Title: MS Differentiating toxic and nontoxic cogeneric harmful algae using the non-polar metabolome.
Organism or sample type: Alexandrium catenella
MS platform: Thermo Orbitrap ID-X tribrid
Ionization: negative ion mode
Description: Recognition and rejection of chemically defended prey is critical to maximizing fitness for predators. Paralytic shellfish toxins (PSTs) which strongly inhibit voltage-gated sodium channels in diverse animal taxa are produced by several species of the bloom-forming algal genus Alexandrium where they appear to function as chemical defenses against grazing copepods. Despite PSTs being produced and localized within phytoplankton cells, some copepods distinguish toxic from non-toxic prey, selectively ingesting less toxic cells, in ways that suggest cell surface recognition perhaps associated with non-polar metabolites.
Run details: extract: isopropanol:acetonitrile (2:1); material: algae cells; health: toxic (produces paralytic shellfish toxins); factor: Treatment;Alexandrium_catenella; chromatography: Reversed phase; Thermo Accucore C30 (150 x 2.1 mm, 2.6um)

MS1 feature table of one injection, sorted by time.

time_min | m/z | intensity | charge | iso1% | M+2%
2.21 | 689.411 | 7.4e4 | - | - | -
2.22 | 489.278 | 2.6e5 | - | - | -
2.22 | 301.217 | 2.3e5 | - | - | -
2.22 | 993.534 | 2.2e5 | 1 | 33 | -
2.22 | 803.426 | 1.8e5 | - | - | -
2.22 | 483.300 | 1.3e5 | - | - | -
2.22 | 828.548 | 9.6e4 | - | - | -
2.22 | 719.140 | 9.3e4 | - | - | -
2.22 | 488.888 | 7.2e4 | - | - | -
2.23 | 429.265 | 4.0e5 | 1 | 35 | -
2.23 | 299.099 | 2.6e5 | - | - | -
2.23 | 520.387 | 1.5e5 | - | - | -
2.23 | 483.009 | 7.6e4 | - | - | -
2.24 | 339.232 | 2.8e5 | 1 | 26 | -
2.24 | 493.358 | 2.0e5 | 1 | 37 | -
2.24 | 354.220 | 1.3e5 | - | - | -
2.24 | 365.236 | 1.2e5 | - | - | -
2.24 | 404.302 | 1.1e5 | - | - | -
2.24 | 204.989 | 1.1e5 | - | - | -
2.24 | 192.989 | 1.0e5 | - | - | -
2.24 | 748.431 | 1.0e5 | - | - | -
2.24 | 1265.983 | 1.0e5 | - | - | -
2.24 | 818.948 | 9.8e4 | - | - | -
2.24 | 411.359 | 8.7e4 | - | - | -
2.24 | 465.302 | 7.4e4 | - | - | -
2.24 | 747.289 | 7.3e4 | - | - | -
2.24 | 784.486 | 7.1e4 | - | - | -
2.25 | 818.543 | 3.8e5 | 1 | 59 | 17
2.25 | 911.442 | 2.4e5 | 1 | 53 | -
2.25 | 737.415 | 2.3e5 | 1 | 44 | -
2.25 | 313.079 | 2.3e5 | - | - | -
2.25 | 1379.812 | 1.7e5 | 1 | 88 | -
2.25 | 711.231 | 1.5e5 | 1 | 63 | -
2.25 | 699.195 | 1.3e5 | - | - | -
2.25 | 926.600 | 1.2e5 | 1 | 60 | -
2.25 | 551.034 | 1.1e5 | - | - | -
2.25 | 676.848 | 1.0e5 | - | - | -
2.25 | 680.843 | 9.4e4 | - | - | -
2.25 | 240.060 | 8.0e4 | - | - | -
2.25 | 451.039 | 7.9e4 | - | - | -
